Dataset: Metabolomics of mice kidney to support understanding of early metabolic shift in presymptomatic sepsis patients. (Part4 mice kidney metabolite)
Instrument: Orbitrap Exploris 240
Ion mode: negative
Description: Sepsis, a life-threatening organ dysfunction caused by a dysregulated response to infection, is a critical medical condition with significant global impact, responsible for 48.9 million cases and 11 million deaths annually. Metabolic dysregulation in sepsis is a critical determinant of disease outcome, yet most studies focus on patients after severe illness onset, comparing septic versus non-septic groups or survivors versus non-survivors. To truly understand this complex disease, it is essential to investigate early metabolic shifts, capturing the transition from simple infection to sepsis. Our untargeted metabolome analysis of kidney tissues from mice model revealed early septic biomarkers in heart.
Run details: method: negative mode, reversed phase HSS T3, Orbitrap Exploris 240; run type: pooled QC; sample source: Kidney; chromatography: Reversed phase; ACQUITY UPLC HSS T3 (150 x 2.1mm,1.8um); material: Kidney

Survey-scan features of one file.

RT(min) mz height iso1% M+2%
6.80 407.170 8.8e4 - -
6.80 115.076 8.8e4 - -
6.80 321.095 8.3e4 - -
6.80 498.221 7.8e4 - -
6.80 458.213 7.6e4 - -
6.80 465.236 7.0e4 - -
6.80 780.887 6.9e4 - -
6.80 225.113 6.5e4 - -
6.80 417.199 6.0e4 - -
6.81 314.172 4.4e5 - -
6.81 428.165 2.2e5 - -
6.81 458.244 2.0e5 - -
6.81 344.219 1.6e5 - -
6.81 692.374 1.1e5 42 -
6.81 496.314 1.1e5 - -
6.81 540.771 9.6e4 - -
6.81 506.212 8.7e4 - -
6.82 391.220 3.7e5 - -
6.82 728.493 3.6e5 - -
6.82 392.219 2.4e5 24 17
6.82 483.240 1.8e5 - -
6.82 465.185 1.7e5 - -
6.82 461.089 1.5e5 - -
6.82 378.167 1.4e5 - -
6.82 798.914 1.4e5 - -
6.82 430.160 1.1e5 - -
6.82 396.211 8.3e4 - -
6.82 942.507 8.0e4 - -
6.82 464.200 7.1e4 - -
6.82 428.149 6.9e4 - -
6.83 491.288 2.1e5 - -
6.83 499.289 1.7e5 - -
6.83 516.267 1.6e5 - -
6.83 748.861 1.6e5 - -
6.83 544.262 1.3e5 - -
6.83 643.440 1.3e5 - -
6.83 503.252 1.2e5 - -
6.83 557.294 1.2e5 - -
6.83 670.343 9.6e4 - -
6.83 407.205 6.6e4 - -
6.84 545.226 2.5e5 22 -
6.84 428.201 1.8e5 - -
6.84 171.103 1.7e5 - -
6.84 594.330 1.3e5 - -
6.84 735.417 8.0e4 44 -
6.84 236.979 7.1e4 - -
6.85 412.049 4.3e5 18 33
6.85 129.936 4.2e5 - -
6.85 391.149 3.3e5 25 -
6.85 570.326 2.6e5 - -
6.85 592.372 2.3e5 36 -
6.85 345.143 2.1e5 - -
6.85 684.319 2.1e5 - -
6.85 606.303 2.0e5 30 34
6.85 204.070 1.8e5 - -
6.85 646.349 1.7e5 - -
6.85 377.081 1.7e5 - -
6.85 467.210 1.6e5 22 40
6.85 406.083 1.5e5 - -
6.85 448.241 1.4e5 30 -
6.85 633.321 1.4e5 - -
6.85 709.396 1.4e5 - -
6.85 654.236 1.2e5 47 -
6.85 313.132 1.1e5 - -
6.85 644.208 1.0e5 33 -
6.85 964.512 1.0e5 134 -
6.85 170.082 1.0e5 - -
6.85 431.233 1.0e5 - -
6.85 543.315 9.5e4 - -
6.85 494.230 9.0e4 - -
6.85 693.420 9.0e4 42 -
6.85 385.210 8.7e4 - -
6.85 477.238 8.7e4 - -
6.85 247.119 8.6e4 - -
6.85 387.225 8.1e4 - -
6.85 579.291 7.9e4 - -
6.85 379.081 7.6e4 - -
6.85 629.309 7.3e4 - -
6.85 418.083 7.2e4 - -
6.85 404.018 6.8e4 - -
6.85 546.167 6.5e4 - -
6.85 472.228 6.0e4 - -
6.85 657.309 5.8e4 - -
6.85 445.068 5.8e4 - -
6.86 499.239 4.3e5 28 -
6.86 300.193 4.3e5 14 -
6.86 474.239 3.2e5 - -
6.86 421.223 3.0e5 18 30
6.86 663.409 2.8e5 42 -
6.86 415.256 2.8e5 27 -
6.86 401.241 2.5e5 - -
6.86 515.234 2.4e5 - -
6.86 385.246 2.2e5 - -
6.86 431.251 1.9e5 - -
6.86 578.356 1.8e5 - -
6.86 529.249 1.7e5 - -
6.86 542.245 1.6e5 - -
6.86 679.404 1.6e5 30 -
6.86 230.140 1.4e5 - -
6.86 464.233 1.2e5 - -
6.86 357.948 9.5e4 - -
6.86 112.988 8.8e4 - -
6.86 440.219 8.1e4 - -
6.86 329.953 7.9e4 - -
6.86 624.269 7.3e4 - -
6.86 706.415 7.2e4 - -
6.86 491.248 7.1e4 - -
6.87 748.462 4.6e5 41 -
6.87 533.294 4.5e5 - -
6.87 529.281 2.8e5 32 -
6.87 626.356 2.1e5 35 -
6.87 394.198 1.7e5 - -
6.87 384.170 1.6e5 - -
6.87 462.186 1.6e5 - -
6.87 591.793 1.5e5 53 -
6.87 340.224 1.5e5 - -
6.87 413.131 1.0e5 - -
6.87 428.251 9.0e4 - -
6.87 311.943 7.1e4 - -
6.87 367.052 6.5e4 - -
6.87 614.303 6.4e4 - -
6.87 500.310 5.8e4 - -
6.88 584.237 4.2e5 30 -
6.88 443.251 3.2e5 - -
6.88 172.098 2.7e5 - -
6.88 429.236 2.2e5 - -
6.88 131.071 1.5e5 - -
6.88 755.869 1.4e5 74 -
6.88 514.325 1.4e5 - -
6.88 588.342 8.1e4 - -
6.88 525.254 6.9e4 - -
6.88 575.354 6.7e4 - -
6.90 371.230 2.5e5 - -
6.90 521.299 1.3e5 - -
6.90 704.369 9.8e4 - -
6.90 171.066 8.3e4 - -
6.90 189.077 7.8e4 - -
6.90 347.135 6.9e4 - -
6.90 403.199 5.9e4 - -
6.91 314.209 4.5e5 - -
6.91 330.204 4.2e5 14 -
6.91 357.214 4.0e5 16 -
6.91 289.141 3.3e5 - -
6.91 243.135 2.2e5 - -
6.91 214.109 2.1e5 - -
6.91 357.128 1.9e5 - -
6.91 362.208 1.4e5 - -
6.91 198.114 9.9e4 - -
6.91 350.151 9.2e4 - -
6.91 501.197 8.0e4 - -
6.91 387.204 6.4e4 - -
6.91 411.262 6.0e4 - -
6.92 454.267 3.4e5 24 -
6.92 642.333 3.1e5 32 -
6.92 564.317 3.1e5 30 -
6.92 528.341 2.1e5 - -
6.92 591.337 1.5e5 36 -
6.92 428.200 1.4e5 - -
6.92 437.217 1.3e5 - -
6.92 574.346 1.3e5 - -
6.92 444.197 1.1e5 - -
6.92 628.404 9.5e4 - -
6.92 944.487 8.0e4 - -
6.93 600.290 3.9e5 53 -
6.93 650.814 3.9e5 60 -
6.93 516.286 2.5e5 29 -
6.93 648.292 2.3e5 34 -
6.93 675.311 2.2e5 - -
6.93 726.308 1.9e5 - -
6.93 405.214 1.9e5 20 -
6.93 658.321 1.9e5 - -
6.93 372.214 1.8e5 - -
6.93 174.056 1.8e5 - -
6.93 206.082 1.7e5 - -
6.93 740.345 1.6e5 - -
6.93 456.063 1.4e5 - -
6.93 159.066 1.4e5 - -
6.93 414.186 1.1e5 - -
6.93 587.321 9.9e4 - -
6.93 392.183 8.6e4 - -
6.93 445.209 7.3e4 - -
6.93 628.316 7.2e4 - -
6.94 348.193 3.5e5 20 -
6.94 358.198 3.1e5 16 51
6.94 529.249 2.8e5 - -
6.94 344.219 2.3e5 18 -
6.94 430.160 2.2e5 - -
6.94 626.353 1.9e5 - -
6.94 451.233 1.6e5 - -
6.94 762.383 1.5e5 - -
6.94 461.089 1.4e5 - -
6.94 543.228 1.3e5 - -
6.94 744.361 1.3e5 - -
6.94 340.224 9.9e4 - -
6.94 689.348 9.6e4 - -
6.94 475.241 9.3e4 - -
6.94 478.253 8.7e4 - -
6.94 384.154 8.3e4 - -
6.94 447.246 7.0e4 - -
6.94 961.949 6.7e4 - -
6.94 461.261 6.5e4 - -
6.94 516.237 6.2e4 - -
6.94 479.251 6.1e4 - -
6.94 465.213 6.0e4 - -
6.95 201.113 2.2e5 - -
6.95 547.239 2.1e5 26 -
6.95 274.166 1.5e5 - -
6.95 683.844 1.5e5 30 -
6.95 406.198 1.4e5 - -
6.95 747.354 1.3e5 - -
6.95 469.223 1.3e5 - -
6.95 496.242 7.3e4 - -
6.96 433.246 4.4e5 27 -
6.96 827.882 2.3e5 106 -
6.96 660.842 2.1e5 100 -
6.96 506.212 1.3e5 - -
6.96 384.175 1.2e5 - -
6.96 653.801 1.0e5 - -
6.96 333.178 8.3e4 - -
6.96 475.258 7.4e4 - -
6.96 306.159 7.3e4 - -
6.97 563.234 3.6e5 23 -
6.97 792.363 3.3e5 81 -
6.97 378.203 3.3e5 - -
6.97 616.310 2.4e5 - -
6.97 485.218 2.2e5 20 35
6.97 362.208 2.1e5 - -
6.97 512.237 1.6e5 - -
6.97 495.246 1.4e5 - -
6.97 433.192 1.2e5 - -
6.97 660.336 1.1e5 - -
6.97 492.196 1.1e5 - -
6.97 438.224 9.1e4 - -
6.97 508.223 5.9e4 - -
6.98 758.385 3.8e5 38 -
6.98 435.225 3.4e5 20 -
6.98 471.202 3.1e5 24 30
6.98 364.188 3.0e5 27 15
6.98 245.097 2.1e5 - -
6.98 867.458 2.0e5 - -
6.98 498.221 1.7e5 - -
6.98 391.199 1.6e5 - -
6.98 481.230 1.5e5 - -
6.98 242.140 1.3e5 - -
6.98 494.208 1.2e5 - -
6.98 349.150 1.1e5 - -
6.98 389.162 1.1e5 - -
6.98 406.235 1.0e5 27 -
6.98 458.212 6.5e4 - -
6.99 756.524 3.3e5 40 -
6.99 236.093 3.1e5 - -
6.99 498.330 1.7e5 - -
6.99 199.043 8.9e4 - -
6.99 276.091 8.7e4 - -
6.99 399.261 8.1e4 - -
6.99 612.318 7.9e4 - -
6.99 503.309 5.8e4 - -
7.01 685.487 4.1e5 34 -
7.01 378.217 3.4e5 - -
7.01 334.177 2.4e5 - -
7.01 405.235 2.2e5 - -
7.01 684.357 2.1e5 32 -
7.01 752.335 1.7e5 77 -
7.01 127.076 1.2e5 - -
7.01 318.192 1.1e5 - -
7.01 401.221 1.1e5 - -
7.01 726.405 1.0e5 - -
7.01 380.213 1.0e5 - -
7.01 676.317 9.8e4 - -
7.01 240.085 9.7e4 - -
7.01 303.135 9.2e4 - -
7.01 74.025 8.9e4 - -
7.01 317.020 6.8e4 - -
7.01 196.025 6.7e4 - -
7.01 410.227 6.7e4 - -
7.01 827.943 6.7e4 115 -
7.01 231.087 5.8e4 - -
7.01 442.165 5.7e4 - -
7.02 350.151 2.7e5 - -
7.02 244.985 1.9e5 - -
7.02 180.989 1.0e5 - -
7.02 103.040 9.0e4 - -
7.02 429.272 8.3e4 - -
7.02 448.170 7.6e4 - -
7.02 770.368 6.8e4 88 -
7.02 583.310 6.7e4 - -
7.02 872.957 6.7e4 81 -
7.02 562.292 5.7e4 - -
7.03 503.180 3.7e5 - -
7.03 425.163 2.7e5 - -
7.03 644.345 2.0e5 38 -
7.03 389.186 1.8e5 - -
7.03 452.182 1.7e5 24 -
7.03 443.288 1.6e5 33 -
7.03 427.160 8.4e4 - -
7.03 229.108 5.7e4 - -
7.03 457.267 5.7e4 - -
7.04 204.067 2.0e5 - -
7.04 408.214 8.7e4 - -
7.04 228.124 8.6e4 - -
7.04 476.201 7.4e4 - -
7.04 519.207 6.7e4 - -
7.04 398.185 6.6e4 - -
7.05 374.212 4.3e5 19 -
7.05 488.205 1.8e5 - -
7.05 559.242 1.1e5 - -
7.05 660.807 9.9e4 - -
7.05 439.293 9.7e4 - -
7.05 410.188 6.7e4 - -
7.05 255.052 5.8e4 - -
7.06 217.108 2.8e5 12 -
7.06 822.404 1.6e5 - -
7.06 890.391 9.0e4 - -
7.06 157.087 8.0e4 - -
7.06 225.008 7.4e4 - -
7.07 376.224 1.6e5 22 -
7.07 285.080 7.8e4 - -
7.07 563.233 6.3e4 - -
7.07 443.215 5.8e4 - -
7.08 901.416 3.2e5 94 -
7.08 405.214 1.4e5 - -
7.08 463.220 1.3e5 - -
7.08 392.183 1.2e5 - -
7.08 182.989 7.1e4 - -
7.08 514.325 6.1e4 - -
7.09 555.301 1.6e5 23 -
7.09 363.166 1.2e5 - -
7.09 287.056 1.1e5 - -
7.09 230.986 1.0e5 - -
7.09 255.087 1.0e5 - -
7.09 348.193 7.5e4 - -
7.09 754.407 7.5e4 82 -
7.09 470.298 6.9e4 - -
7.09 417.214 6.5e4 - -
7.10 483.238 3.5e5 25 36
7.10 493.267 3.3e5 25 -
7.10 144.045 3.3e5 - -
7.10 356.255 3.0e5 - -
7.10 510.257 2.4e5 28 -
7.10 447.261 2.3e5 21 -
7.10 506.245 9.9e4 36 -
7.10 836.410 9.9e4 99 -
7.10 852.879 6.6e4 - -
7.11 227.093 3.3e5 11 -
7.11 261.134 2.7e5 - -
7.11 378.203 1.3e5 - -
7.11 184.098 1.1e5 - -
7.11 777.393 6.4e4 - -
7.11 214.108 6.0e4 - -
7.13 656.295 1.3e5 - -
7.13 578.279 1.0e5 - -
7.13 574.347 9.4e4 - -
7.13 696.892 7.5e4 78 -
7.13 642.334 7.3e4 - -
7.13 588.306 6.7e4 - -
7.13 564.317 6.2e4 - -
7.13 528.340 6.2e4 - -
7.13 197.082 5.9e4 - -
7.13 497.255 5.7e4 - -
7.14 505.303 3.1e5 33 -
7.14 568.299 3.1e5 - -
7.14 843.902 2.2e5 84 -
7.14 551.309 2.0e5 29 -
7.14 564.286 1.8e5 31 -
7.14 796.908 8.4e4 99 -
7.14 556.335 7.5e4 - -
7.14 688.390 6.9e4 - -
7.14 473.298 6.2e4 - -
7.14 463.270 6.0e4 - -
7.15 443.287 1.2e5 - -
7.15 546.341 7.1e4 - -
7.16 549.282 9.5e4 - -
7.16 513.305 8.9e4 - -
7.16 627.298 8.4e4 - -
7.16 956.017 6.0e4 - -
7.16 908.458 6.0e4 - -
7.17 571.329 4.6e5 28 -
7.17 486.207 3.1e5 25 -
7.17 498.330 1.8e5 - -
7.17 435.209 8.7e4 - -
7.17 875.467 8.4e4 61 -
7.17 408.192 7.4e4 - -
7.17 357.259 5.7e4 - -
7.18 832.426 2.0e5 121 -
7.18 490.217 1.8e5 - -
7.18 470.249 1.3e5 - -
7.18 725.420 6.3e4 - -
7.18 116.035 6.3e4 - -
7.19 239.093 3.8e5 - -
7.19 101.934 2.4e5 - -
7.19 115.921 1.4e5 - -
7.19 388.245 1.1e5 - -
7.19 342.240 9.4e4 - -
7.19 141.092 8.2e4 - -
7.19 195.103 6.4e4 - -
7.20 527.270 1.8e5 27 -
7.20 721.356 1.2e5 41 -
7.20 789.344 1.0e5 41 -
7.20 449.254 9.5e4 - -
7.20 476.273 8.9e4 - -
